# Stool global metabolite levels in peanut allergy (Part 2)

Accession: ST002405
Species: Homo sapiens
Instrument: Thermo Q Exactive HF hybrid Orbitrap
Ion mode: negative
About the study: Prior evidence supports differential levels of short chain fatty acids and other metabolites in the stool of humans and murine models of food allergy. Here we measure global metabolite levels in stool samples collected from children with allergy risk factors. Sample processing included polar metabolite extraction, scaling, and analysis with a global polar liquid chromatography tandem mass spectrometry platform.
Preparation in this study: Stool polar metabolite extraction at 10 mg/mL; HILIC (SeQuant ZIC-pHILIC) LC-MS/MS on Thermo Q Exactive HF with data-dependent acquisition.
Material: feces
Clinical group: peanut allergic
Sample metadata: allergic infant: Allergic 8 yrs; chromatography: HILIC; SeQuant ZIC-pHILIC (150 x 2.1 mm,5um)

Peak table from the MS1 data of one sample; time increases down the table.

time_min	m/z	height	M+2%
3.20	431.3165	9.0e4	-
3.20	199.1335	9.0e4	-
3.20	357.2646	8.2e4	-
3.23	237.1494	3.0e5	-
3.23	200.0962	2.7e5	-
3.23	268.1678	2.5e5	-
3.23	431.2108	2.1e5	-
3.23	282.1381	2.0e5	-
3.23	287.2227	2.0e5	-
3.23	261.1147	1.9e5	-
3.23	523.3635	1.9e5	-
3.23	433.3321	1.8e5	-
3.23	251.0562	1.4e5	-
3.23	366.1745	1.3e5	-
3.23	242.1252	1.3e5	-
3.23	375.4227	1.2e5	-
3.23	496.3354	1.2e5	-
3.23	367.2492	1.1e5	-
3.23	445.2962	1.1e5	-
3.23	554.3484	1.1e5	-
3.23	176.1124	1.0e5	-
3.23	218.1233	9.2e4	-
3.23	379.2497	9.2e4	-
3.23	277.1734	7.8e4	-
3.26	293.6419	2.8e5	-
3.26	373.0931	2.4e5	-
3.26	276.1606	2.2e5	-
3.26	521.3486	2.1e5	-
3.26	267.0874	1.9e5	-
3.26	165.9786	1.7e5	-
3.26	387.1846	1.7e5	-
3.26	355.2486	1.6e5	-
3.26	587.2871	1.6e5	-
3.26	93.0335	1.5e5	-
3.26	231.1492	1.4e5	-
3.26	475.3065	1.4e5	-
3.26	464.3098	1.1e5	-
3.26	473.2762	1.1e5	-
3.26	240.1095	1.1e5	-
3.26	259.6642	1.0e5	-
3.26	167.1072	9.5e4	-
3.26	241.1626	8.8e4	-
3.29	256.1678	3.1e5	-
3.29	462.3216	2.6e5	-
3.29	497.3492	2.4e5	-
3.29	253.1079	2.1e5	-
3.29	163.0758	2.1e5	-
3.29	375.1840	2.0e5	-
3.29	290.1168	1.9e5	-
3.29	264.1382	1.8e5	-
3.29	281.1759	1.8e5	-
3.29	259.1624	1.7e5	-
3.29	212.0961	1.6e5	-
3.29	205.6041	1.6e5	-
3.29	206.6119	1.6e5	-
3.29	218.1414	1.2e5	-
3.29	129.0548	1.1e5	-
3.29	246.0754	1.1e5	-
3.29	231.1311	1.1e5	-
3.29	492.3334	1.1e5	-
3.29	278.1809	1.0e5	-
3.29	365.1971	1.0e5	-
3.29	168.1150	8.2e4	-
3.32	208.0975	2.6e5	-
3.32	277.1557	2.5e5	-
3.32	248.0926	2.5e5	-
3.32	477.3217	2.4e5	-
3.32	246.6562	2.2e5	-
3.32	351.2174	2.2e5	-
3.32	397.2131	2.2e5	-
3.32	270.6361	2.1e5	-
3.32	539.3589	1.9e5	-
3.32	461.2901	1.9e5	-
3.32	479.3015	1.7e5	-
3.32	465.2865	1.7e5	-
3.32	469.3166	1.6e5	-
3.32	391.5646	1.6e5	-
3.32	393.2286	1.6e5	-
3.32	513.3433	1.5e5	-
3.32	240.0747	1.5e5	-
3.32	262.1227	1.5e5	-
3.32	475.2334	1.4e5	-
3.32	208.0936	1.4e5	-
3.35	465.3036	3.1e5	-
3.35	475.2671	2.5e5	-
3.35	449.2899	2.1e5	-
3.35	189.1203	2.1e5	-
3.35	257.1296	2.1e5	-
3.35	391.0068	1.9e5	-
3.35	180.0804	1.9e5	-
3.35	841.6195	1.9e5	-
3.35	805.5593	1.9e5	-
3.35	341.1965	1.8e5	-
3.35	451.3064	1.8e5	-
3.35	537.3434	1.8e5	-
3.35	373.2598	1.7e5	-
3.38	211.0973	3.1e5	-
3.38	438.2851	2.9e5	-
3.38	491.3022	2.9e5	-
3.38	425.2901	2.6e5	-
3.38	317.2125	2.3e5	-
3.38	295.2454	1.7e5	-
3.38	77.5576	1.1e5	-
3.42	194.9884	3.1e5	-
3.42	301.2022	2.8e5	-
3.42	467.3012	2.8e5	-
3.42	305.1873	2.7e5	-
3.42	153.0185	2.6e5	-
3.42	255.1140	2.5e5	-
3.42	255.6616	1.4e5	-
3.42	215.1362	1.3e5	-
3.42	234.1753	1.3e5	-
3.42	317.1141	8.8e4	-
3.45	435.3106	2.2e5	-
3.45	204.5961	1.4e5	-
3.45	255.1237	1.2e5	-
3.45	393.1953	1.1e5	-
3.48	265.1083	1.7e5	-
3.48	107.8809	1.6e5	-
3.48	204.0908	1.6e5	-
3.48	220.1785	1.5e5	-
3.48	257.1658	1.3e5	-
3.48	86.3635	1.2e5	-
3.48	207.0855	1.2e5	-
3.48	121.7895	1.1e5	-
3.48	70.6977	1.0e5	-
3.48	77.7850	9.4e4	-
3.51	207.0657	3.1e5	-
3.51	255.1241	1.8e5	-
3.51	175.1044	1.7e5	-
3.51	77.9435	1.5e5	-
3.51	447.2049	1.5e5	-
3.51	220.6405	1.4e5	-
3.51	293.1030	1.4e5	-
3.51	121.7832	1.4e5	-
3.51	346.2316	1.4e5	-
3.51	77.9424	1.2e5	-
3.51	393.2284	1.1e5	-
3.51	77.7508	1.0e5	-
3.51	517.3169	1.0e5	-
3.51	77.8191	1.0e5	-
3.55	211.6357	3.0e5	-
3.55	199.1336	2.7e5	-
3.55	107.8805	2.7e5	-
3.55	261.1416	2.6e5	-
3.55	231.1310	1.5e5	-
3.55	199.0970	1.5e5	-
3.55	271.1918	1.4e5	-
3.55	169.0984	1.3e5	-
3.55	134.0835	1.3e5	-
3.55	239.1466	1.3e5	-
3.55	184.4828	1.3e5	-
3.55	351.2174	1.3e5	-
3.55	168.0968	1.3e5	-
3.55	121.7858	1.2e5	-
3.55	96.2264	1.1e5	-
3.55	212.1235	1.0e5	-
3.58	276.1649	3.1e5	-
3.58	299.1865	3.1e5	-
3.58	341.1971	3.1e5	-
3.58	511.3283	3.0e5	-
3.58	262.0699	3.0e5	-
3.58	213.1241	3.0e5	-
3.58	365.2332	2.9e5	-
3.58	259.6604	2.8e5	-
3.58	243.1235	2.8e5	-
3.58	209.0815	2.8e5	-
3.58	228.1364	2.6e5	-
3.58	149.0887	2.6e5	-
3.58	399.2165	2.5e5	-
3.58	179.0721	2.5e5	-
3.58	170.0940	2.5e5	-
3.58	491.2861	2.4e5	-
3.58	395.2441	2.4e5	-
3.58	467.3381	2.4e5	-
3.58	397.2594	2.3e5	-
3.58	242.1520	2.2e5	-
3.58	297.1713	2.0e5	-
3.58	178.4421	1.8e5	-
3.58	243.1350	1.6e5	-
3.58	213.1128	1.2e5	-
3.58	333.1717	1.2e5	-
3.61	257.1393	2.5e5	-
3.61	283.1552	2.4e5	-
3.61	305.1507	2.3e5	-
3.61	243.1599	1.9e5	-
3.61	179.7862	1.7e5	-
3.61	359.2077	1.6e5	-
3.61	253.0718	1.6e5	-
3.61	361.2230	1.6e5	-
3.61	155.0951	1.5e5	-
3.61	268.1681	1.5e5	-
3.64	269.1030	1.7e5	-
3.64	167.0343	1.7e5	-
3.64	130.0865	1.6e5	-
3.64	482.2863	1.0e5	-
3.64	193.0501	1.0e5	-
3.64	164.0347	9.5e4	-
3.67	197.9682	1.1e5	-
3.70	147.0446	1.2e5	-
